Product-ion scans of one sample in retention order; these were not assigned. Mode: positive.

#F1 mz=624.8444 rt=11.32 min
90.9755,"75" 123.0424,"67" 158.9636,"73" 200.9486,"56" 216.9200,"115"
226.9522,"85" 455.9879,"63" 477.9880,"76" 540.0060,"114" 558.0127,"63"
622.0272,"1000" 623.0343,"134"

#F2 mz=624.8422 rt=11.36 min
158.9619,"57" 200.9512,"55" 216.9223,"118" 226.9503,"132" 477.9908,"45"
540.0037,"85" 622.0286,"1000" 623.0280,"178"

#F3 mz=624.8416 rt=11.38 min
137.0551,"65" 158.9638,"92" 216.9227,"88" 226.9518,"182" 415.9718,"42"
477.9896,"44" 540.0037,"112" 622.0292,"1000" 623.0351,"169"

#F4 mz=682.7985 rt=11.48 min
123.0409,"153" 158.9636,"186" 181.0785,"116" 193.0871,"129" 197.0797,"233"
200.9504,"206" 216.9235,"453" 218.9202,"116" 226.9499,"1000" 237.1124,"351"
253.1096,"202" 267.1187,"143" 274.8822,"139" 294.9354,"343" 295.1488,"198"
307.1204,"169" 323.1487,"208" 337.0244,"184" 341.0186,"125" 344.8533,"116"
352.8912,"157" 408.9496,"235" 410.8614,"247" 411.1949,"137" 412.8592,"282"
420.3197,"116" 420.8865,"153" 482.2546,"149" 679.3646,"157"

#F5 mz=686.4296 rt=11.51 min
90.9750,"199" 104.9903,"153" 121.0628,"199" 123.0409,"395" 137.0568,"443"
139.0724,"185" 147.0039,"169" 158.9623,"315" 177.0903,"183" 181.0877,"220"
197.0795,"352" 200.9506,"422" 209.0768,"215" 216.9210,"978" 218.9184,"876"
226.9508,"1000" 237.1060,"301" 243.9440,"226" 251.1284,"185" 267.1237,"231"
285.0059,"175" 336.9198,"242" 337.1660,"169" 342.8808,"164" 352.8929,"274"
369.1846,"156" 385.1801,"228" 391.1836,"167" 449.2221,"153" 472.9026,"180"
475.3356,"153" 683.6192,"266"

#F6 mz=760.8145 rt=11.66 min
90.9763,"65" 123.0423,"249" 132.9870,"59" 137.0564,"61" 158.9585,"51"
181.0789,"60" 197.0769,"81" 216.9212,"469" 218.9193,"152" 226.9513,"1000"
240.9720,"59" 251.1241,"97" 281.1411,"58" 293.1357,"53" 294.9330,"71"
311.0259,"54" 352.8909,"233" 354.9031,"50" 362.9250,"204" 420.8835,"338"
422.8780,"71" 430.9169,"57" 488.8724,"88" 556.8552,"63" 625.1430,"54"
697.6062,"74" 699.6050,"79" 757.3919,"127" 757.6741,"84" 758.6801,"54"

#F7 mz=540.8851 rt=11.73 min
64.9777,"169" 90.9772,"73" 119.0901,"58" 121.0618,"60" 123.0439,"190"
132.9857,"65" 137.0614,"66" 163.0741,"75" 165.0968,"63" 179.0654,"71"
181.0857,"54" 182.0877,"60" 184.8861,"56" 195.1004,"51" 200.9517,"1000"
216.9182,"66" 219.0947,"58" 221.1195,"79" 226.9520,"123" 237.1099,"152"
251.1246,"83" 256.2627,"97" 265.1072,"57" 272.9733,"88" 293.1385,"58"
295.1504,"54" 296.1576,"59" 319.1888,"68" 368.1690,"55" 539.2889,"80"

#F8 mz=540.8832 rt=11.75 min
83.0610,"64" 123.0405,"68" 139.0712,"51" 153.0521,"59" 155.0685,"50"
177.0904,"44" 193.0846,"104" 195.1003,"54" 197.0223,"46" 200.9517,"1000"
209.0748,"60" 210.0853,"43" 218.9206,"112" 226.9519,"126" 237.1094,"207"
249.1083,"47" 253.1024,"59" 253.1420,"103" 280.8996,"50" 295.1523,"64"
296.1548,"48" 307.1404,"40" 309.1628,"68" 336.9261,"312" 362.8561,"44"
369.1923,"44" 404.9083,"52" 409.2067,"45" 465.2094,"56" 538.2773,"57"
539.2434,"43" 539.2905,"165"

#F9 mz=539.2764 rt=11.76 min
64.9761,"54" 80.9483,"85" 83.0624,"99" 90.9748,"82" 123.0399,"218"
158.9624,"69" 177.0866,"131" 181.0856,"89" 195.1014,"84" 200.9519,"1000"
235.0821,"54" 236.0967,"52" 237.1082,"154" 251.1206,"85" 256.2613,"130"
257.2682,"55" 267.1207,"65" 282.2795,"56" 295.1482,"85" 297.1787,"64"
308.1517,"91" 312.2956,"66" 357.1567,"62" 365.1534,"66" 403.1226,"51"
409.2224,"101" 449.2525,"59" 537.2725,"163"

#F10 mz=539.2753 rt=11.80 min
64.9783,"116" 90.9753,"89" 121.0595,"100" 123.0420,"185" 191.1041,"47"
194.0822,"50" 195.0947,"75" 197.0808,"81" 200.9513,"1000" 209.0772,"56"
221.1139,"79" 223.0933,"54" 226.9523,"93" 237.1110,"167" 251.1255,"72"
253.0991,"48" 253.1446,"50" 256.2638,"144" 261.1101,"50" 265.1068,"62"
267.1129,"59" 277.1341,"50" 283.2769,"59" 295.1501,"47" 307.1490,"78"
320.1543,"49" 351.1792,"106" 369.1220,"46" 407.2064,"72" 479.2993,"54"
537.2570,"56" 537.3088,"77"

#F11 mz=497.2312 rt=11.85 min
90.9769,"1000" 108.0549,"55" 121.0616,"107" 123.0413,"113" 137.0587,"85"
158.9642,"727" 159.9680,"89" 179.0692,"83" 181.0812,"113" 193.0805,"119"
209.0768,"101" 219.1044,"49" 223.0928,"56" 225.0668,"48" 226.9523,"537"
235.1309,"47" 237.1083,"148" 238.1094,"83" 253.1058,"103" 291.1575,"61"
297.0950,"58" 318.7892,"50" 323.1459,"50" 336.8075,"58" 365.1855,"55"
494.2307,"54" 495.2996,"74"

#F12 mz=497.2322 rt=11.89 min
83.0609,"140" 90.9761,"819" 103.0104,"57" 123.0414,"200" 124.0442,"62"
137.0559,"71" 138.0597,"59" 158.9640,"1000" 162.9951,"74" 177.0877,"79"
179.0709,"76" 181.0833,"98" 183.0923,"54" 193.0846,"75" 197.0776,"208"
209.0804,"109" 226.9483,"581" 227.9599,"79" 237.1065,"178" 251.0932,"163"
251.1259,"99" 253.1041,"121" 255.1226,"99" 263.1250,"61" 277.1364,"64"
309.1279,"73" 349.1975,"53" 363.7927,"158" 495.2589,"99" 497.2355,"67"

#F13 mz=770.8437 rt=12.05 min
123.0410,"105" 137.0591,"59" 158.9649,"202" 181.0822,"98" 190.9209,"42"
191.0293,"49" 197.0756,"61" 200.9485,"69" 216.9203,"155" 225.0734,"45"
226.9525,"1000" 227.9578,"61" 235.1309,"45" 237.1126,"69" 251.1228,"55"
267.1165,"57" 293.1310,"57" 294.1776,"45" 294.9379,"198" 295.1497,"50"
297.1647,"42" 305.1389,"57" 309.1234,"46" 311.0101,"45" 323.1477,"64"
325.1544,"41" 338.8950,"54" 343.1084,"55" 362.9247,"213" 363.9339,"50"
367.2048,"41" 383.1638,"43" 401.1669,"41" 430.9177,"168" 557.5158,"43"
767.7491,"41"

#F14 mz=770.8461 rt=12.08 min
158.9654,"191" 165.0495,"44" 195.1058,"55" 200.9480,"153" 211.0948,"44"
216.9289,"81" 223.0921,"44" 226.9515,"1000" 227.9460,"43" 237.1111,"63"
249.1064,"92" 251.1262,"50" 253.1068,"42" 279.1602,"52" 291.1225,"57"
294.9412,"74" 295.1562,"43" 339.1499,"48" 351.1786,"75" 354.8926,"44"
362.9278,"355" 425.2218,"51" 430.9164,"245" 434.9497,"52" 439.2290,"45"
451.2094,"59" 767.7152,"82"

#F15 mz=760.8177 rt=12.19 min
90.9749,"69" 123.0433,"81" 158.9632,"136" 200.9508,"136" 216.9201,"166"
218.9201,"74" 223.0913,"64" 226.9511,"1000" 253.1093,"40" 267.1231,"45"
295.1519,"58" 327.1327,"41" 337.1660,"48" 352.8943,"272" 353.1562,"45"
354.8978,"84" 362.9293,"143" 420.8847,"198" 430.9045,"78" 437.1962,"66"
455.2964,"44" 472.9045,"43" 478.8496,"43" 555.2875,"43" 556.8627,"40"
697.6597,"84" 757.3986,"72" 757.5383,"42"

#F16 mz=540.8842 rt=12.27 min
64.9759,"61" 83.0621,"62" 103.0123,"56" 123.0396,"143" 124.0469,"97"
132.9853,"62" 137.0573,"116" 158.9654,"91" 163.0719,"56" 179.0698,"101"
181.0813,"55" 193.0779,"53" 195.0940,"55" 197.0793,"86" 200.9520,"1000"
205.0453,"56" 209.0811,"91" 223.0936,"114" 226.9504,"114" 237.1112,"156"
250.1462,"50" 256.2655,"95" 277.1417,"82" 279.1494,"58" 283.2599,"107"
295.1173,"94" 295.1577,"76" 312.2964,"56" 323.1483,"62" 336.9275,"66"
344.2180,"53" 351.1935,"77" 352.3425,"50" 467.2101,"51"

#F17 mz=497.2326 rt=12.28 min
90.9758,"1000" 121.0609,"68" 123.0418,"233" 125.0189,"49" 158.9632,"986"
179.0678,"64" 181.0863,"130" 193.0829,"60" 195.0977,"68" 197.0836,"66"
203.0633,"51" 209.0778,"67" 226.9501,"567" 235.1275,"66" 237.1100,"115"
251.1275,"74" 253.1395,"48" 263.0851,"49" 265.1061,"66" 277.1395,"45"
302.1427,"44" 309.1616,"44" 309.1904,"81" 318.7899,"58" 319.7915,"42"
353.1921,"54" 391.2391,"50" 495.2722,"67"

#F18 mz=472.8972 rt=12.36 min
123.0430,"108" 123.0806,"56" 132.9892,"62" 137.0569,"101" 158.9662,"115"
191.1896,"57" 197.0746,"93" 200.9517,"1000" 205.0463,"119" 207.0987,"58"
211.0925,"63" 221.1104,"54" 223.0898,"59" 335.1786,"56" 336.9250,"140"
382.2013,"60" 387.2149,"56" 403.3160,"60" 470.2526,"56" 471.1807,"61"
471.2122,"79" 471.2975,"54" 471.3374,"130"

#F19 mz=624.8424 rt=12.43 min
90.9767,"81" 123.0415,"41" 158.9629,"152" 200.9519,"53" 216.9225,"165"
218.9185,"51" 226.9515,"257" 477.9912,"67" 540.0045,"95" 558.0186,"46"
622.0282,"1000" 623.0274,"184"

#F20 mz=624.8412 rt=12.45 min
90.9777,"46" 123.0408,"64" 158.9639,"95" 193.0797,"42" 216.9224,"138"
218.9184,"65" 226.9510,"233" 237.1097,"57" 477.9888,"59" 540.0079,"144"
558.0114,"42" 622.0293,"1000" 623.0297,"199"

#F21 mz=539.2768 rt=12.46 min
64.9770,"51" 90.9748,"76" 123.0397,"101" 132.9862,"56" 137.0572,"172"
158.9630,"90" 163.0741,"104" 177.0875,"53" 179.1030,"52" 181.0823,"71"
191.0697,"138" 192.0752,"65" 193.0887,"69" 200.9520,"1000" 209.0763,"50"
221.1142,"63" 223.0933,"64" 226.9502,"85" 236.1420,"75" 237.1071,"107"
251.1297,"122" 253.0720,"58" 256.2653,"67" 265.1000,"78" 267.1211,"106"
277.1356,"101" 307.1603,"62" 311.2928,"158" 335.1856,"63" 349.1909,"69"
407.1973,"53" 537.2582,"211"

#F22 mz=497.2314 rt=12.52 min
83.0616,"69" 90.9767,"755" 123.0415,"90" 124.0481,"41" 137.0557,"99"
158.9631,"1000" 165.0521,"48" 179.0704,"56" 181.0446,"41" 193.0816,"82"
195.0977,"50" 203.1036,"46" 209.0827,"67" 211.0915,"88" 226.9515,"381"
227.9514,"61" 235.1275,"58" 237.1064,"44" 249.1111,"40" 251.0833,"42"
267.1220,"60" 307.1538,"63" 309.1624,"45" 336.8028,"45" 365.1530,"58"
437.2310,"41" 495.2472,"62" 495.2905,"40" 497.2356,"84"

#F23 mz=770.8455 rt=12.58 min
90.9764,"80" 123.0403,"101" 153.0571,"44" 158.9636,"81" 197.0774,"49"
200.9502,"140" 209.0732,"42" 216.9207,"88" 218.9233,"53" 226.9511,"1000"
237.1070,"89" 255.1211,"44" 263.0596,"55" 267.1219,"62" 281.1381,"41"
294.9421,"65" 298.9733,"73" 362.9277,"349" 363.9311,"42" 430.9120,"132"
767.7354,"54"

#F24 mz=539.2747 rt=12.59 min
64.9774,"130" 80.9457,"66" 90.9742,"66" 123.0394,"145" 147.0005,"65"
158.9617,"67" 177.0888,"103" 179.0675,"68" 181.0827,"108" 193.0844,"82"
195.0994,"64" 200.9512,"1000" 201.9552,"59" 206.8919,"84" 209.1118,"69"
219.0971,"82" 223.0933,"143" 237.1069,"212" 238.1103,"58" 239.1248,"76"
251.1277,"75" 256.2639,"108" 277.1426,"59" 281.1368,"54" 284.2983,"91"
295.1182,"55" 297.1415,"60" 311.1457,"60" 311.2971,"68" 321.1673,"69"
323.1477,"64" 335.1503,"71" 349.1676,"91" 369.1829,"64" 409.2242,"72"
537.2537,"130"

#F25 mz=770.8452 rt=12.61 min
123.0405,"107" 137.0580,"75" 158.9627,"148" 181.0823,"80" 200.9484,"61"
216.9222,"77" 226.9512,"1000" 237.1078,"95" 243.9405,"50" 267.1220,"46"
298.9700,"65" 351.1772,"44" 362.9249,"275" 430.9129,"184" 711.6329,"43"
713.6705,"41" 768.6736,"40"

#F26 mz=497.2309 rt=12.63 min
90.9758,"1000" 104.9895,"52" 121.0649,"73" 123.0401,"74" 158.9623,"938"
181.0815,"160" 191.0662,"85" 193.0819,"80" 195.0942,"74" 197.0757,"101"
209.0772,"142" 226.9494,"751" 235.1006,"63" 235.1259,"51" 237.1079,"99"
239.0862,"95" 241.1039,"90" 249.1084,"57" 265.1529,"58" 267.1165,"60"
277.1431,"55" 279.1190,"97" 293.0984,"56" 295.1519,"73" 319.7939,"60"
351.1778,"65" 363.7934,"57" 367.1723,"73" 495.2532,"111" 495.2847,"103"

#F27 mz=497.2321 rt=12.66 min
83.0600,"142" 90.9759,"1000" 121.0616,"101" 123.0413,"313" 137.0572,"196"
158.9633,"878" 159.9673,"121" 181.0836,"61" 193.0852,"94" 209.0788,"74"
209.1127,"72" 219.1333,"61" 221.1155,"58" 223.0830,"50" 226.9513,"487"
235.0878,"66" 235.1327,"59" 237.1097,"61" 238.1142,"62" 239.0901,"53"
253.1060,"111" 261.1473,"66" 265.1497,"52" 293.1411,"80" 335.1811,"51"
409.1870,"54" 495.2841,"73"

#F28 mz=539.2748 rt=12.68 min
90.9752,"88" 97.1013,"55" 123.0412,"91" 137.0582,"79" 139.0866,"65"
158.9639,"117" 165.0516,"68" 177.0891,"119" 181.0811,"167" 193.0837,"317"
200.9516,"1000" 205.0846,"58" 209.0814,"68" 216.9225,"63" 223.0918,"70"
226.9509,"79" 235.1295,"83" 237.1085,"105" 251.1236,"139" 256.2639,"151"
283.2593,"56" 284.2898,"111" 311.2954,"167" 343.2188,"56" 349.1574,"84"
351.1730,"72" 352.1816,"72" 353.1838,"73" 423.2318,"83" 537.2586,"127"
539.2670,"102"

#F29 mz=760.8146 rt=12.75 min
123.0433,"81" 138.0663,"54" 158.9667,"91" 193.0828,"70" 200.9524,"71"
209.0767,"78" 216.9221,"508" 218.9197,"252" 223.0970,"52" 226.9513,"1000"
227.9579,"63" 237.1106,"52" 239.1098,"59" 251.1268,"54" 253.1450,"58"
288.1511,"54" 295.1467,"71" 309.1628,"79" 311.1481,"51" 323.1458,"50"
336.9293,"60" 352.8970,"338" 354.8907,"122" 362.9230,"260" 383.1718,"53"
420.8859,"241" 421.9076,"69" 422.8666,"86" 423.1975,"59" 430.9150,"121"
431.9192,"54" 465.2430,"54" 556.8575,"90" 757.3882,"61" 757.6735,"90"

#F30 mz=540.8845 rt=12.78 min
64.9775,"149" 90.9765,"151" 123.0410,"119" 132.9868,"74" 135.0016,"59"
137.0561,"84" 179.0681,"174" 181.0860,"107" 187.0337,"49" 195.0977,"81"
200.9524,"1000" 201.9522,"57" 209.0803,"63" 216.9227,"51" 218.9153,"57"
223.0947,"128" 226.9519,"84" 237.1154,"79" 251.1268,"91" 256.2628,"172"
273.0994,"52" 277.1437,"62" 283.2597,"90" 293.1325,"56" 295.1529,"150"
307.1557,"58" 311.2932,"98" 312.3054,"55" 325.1330,"57" 351.1747,"55"
353.1623,"62" 367.1703,"62" 538.3097,"64" 539.2806,"48"

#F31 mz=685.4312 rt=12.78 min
80.0217,"54" 90.9772,"99" 107.9675,"53" 123.0407,"185" 158.9632,"91"
164.0782,"79" 177.0902,"54" 179.0591,"59" 181.0799,"66" 193.0846,"61"
195.0615,"77" 195.1086,"60" 197.0810,"63" 200.9505,"132" 216.9232,"190"
223.0953,"87" 226.9507,"524" 227.9556,"120" 237.1109,"208" 249.1450,"85"
253.1325,"66" 291.1579,"55" 307.1538,"64" 311.1440,"95" 323.1537,"152"
339.1419,"67" 342.8786,"75" 352.8928,"54" 353.1544,"66" 361.1669,"56"
425.2140,"59" 571.5054,"54" 682.4865,"60" 683.3418,"61" 683.6349,"152"
685.4350,"1000"

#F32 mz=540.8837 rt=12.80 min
90.9768,"100" 123.0418,"174" 146.9999,"96" 158.9622,"101" 181.0849,"88"
195.1016,"224" 197.0773,"73" 200.9516,"1000" 209.0786,"92" 221.1161,"112"
226.9518,"109" 235.1336,"110" 238.1089,"88" 239.1293,"116" 253.1419,"79"
256.2668,"120" 263.0864,"71" 273.0461,"55" 279.1208,"55" 283.2646,"65"
295.1165,"60" 295.1440,"64" 311.2966,"189" 312.3012,"104" 407.2158,"66"

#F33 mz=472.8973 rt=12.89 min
123.0394,"152" 124.0423,"62" 132.9877,"46" 137.0570,"50" 158.9640,"51"
197.0800,"66" 200.9505,"1000" 209.0789,"135" 216.9240,"69" 223.0583,"54"
237.1168,"56" 238.1208,"66" 351.1746,"56" 403.2014,"57" 470.2484,"47"
471.2205,"95" 471.2747,"49" 471.3229,"80"

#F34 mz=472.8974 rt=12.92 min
179.0668,"52" 181.0797,"54" 197.0734,"43" 200.9518,"1000" 209.0759,"98"
211.0964,"59" 226.9496,"54" 281.1349,"57" 285.1287,"48" 336.9225,"47"
471.2224,"147" 471.3275,"104"

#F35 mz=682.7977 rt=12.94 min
137.0586,"167" 181.0824,"139" 195.1005,"162" 200.9500,"169" 206.8895,"139"
209.0774,"224" 216.9285,"362" 218.9170,"134" 223.0900,"207" 226.9527,"1000"
227.9514,"144" 243.9391,"169" 253.1035,"134" 253.1446,"177" 307.1656,"162"
323.1476,"141" 333.1947,"139" 341.1465,"191" 352.8945,"322" 409.2308,"148"
410.8545,"534" 412.8530,"188" 420.8823,"209" 430.9074,"174" 497.2681,"158"
679.5310,"155" 681.2298,"153"

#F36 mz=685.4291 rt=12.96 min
90.9761,"27" 121.0647,"26" 123.0402,"51" 132.9841,"34" 158.9624,"37"
181.0789,"34" 195.1013,"36" 200.9514,"30" 209.0788,"26" 216.9226,"162"
218.9187,"49" 226.9523,"316" 235.1356,"26" 251.1243,"24" 252.1274,"28"
325.1662,"30" 336.9237,"44" 337.1691,"26" 367.1737,"40" 381.1487,"23"
412.8492,"32" 628.5855,"24" 683.5448,"24" 683.6439,"79" 685.4364,"1000"

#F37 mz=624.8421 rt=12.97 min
158.9642,"67" 200.9507,"66" 216.9214,"145" 226.9517,"213" 475.9935,"61"
477.9939,"46" 540.0010,"106" 622.0292,"1000" 623.0314,"241"

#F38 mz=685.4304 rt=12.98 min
90.9754,"21" 123.0433,"21" 132.9850,"18" 153.0537,"19" 158.9641,"29"
165.0892,"18" 181.0847,"21" 195.0991,"46" 197.1050,"17" 198.0850,"20"
200.9543,"30" 206.8952,"17" 216.9222,"103" 218.9193,"26" 226.9513,"181"
237.1133,"15" 250.1094,"17" 253.1405,"15" 258.9166,"15" 265.1009,"17"
279.1542,"17" 293.1437,"17" 295.1523,"17" 307.1169,"15" 309.1369,"15"
311.1354,"15" 351.1711,"17" 352.8938,"20" 367.1782,"17" 395.1868,"17"
417.3329,"17" 683.6244,"70" 685.4360,"1000"

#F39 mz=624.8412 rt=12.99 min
90.9766,"53" 158.9640,"89" 177.0879,"47" 216.9222,"134" 226.9501,"281"
540.0142,"95" 622.0294,"1000" 623.0307,"167"

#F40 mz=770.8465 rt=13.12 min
90.9771,"54" 123.0409,"60" 158.9645,"122" 200.9530,"51" 226.9517,"1000"
227.9585,"52" 294.9379,"82" 362.9243,"384" 363.9291,"53" 430.9127,"268"
498.9052,"53"

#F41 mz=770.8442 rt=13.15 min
90.9770,"46" 158.9629,"87" 226.9512,"1000" 227.9513,"42" 294.9386,"88"
362.9250,"341" 430.9141,"165" 498.8949,"47"

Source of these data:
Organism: Homo sapiens
Mass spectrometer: maXis
Run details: material: feces; clinical group: ulcerative colitis
Dataset: IBD 200 Human Fecal and Serum Samples 020520
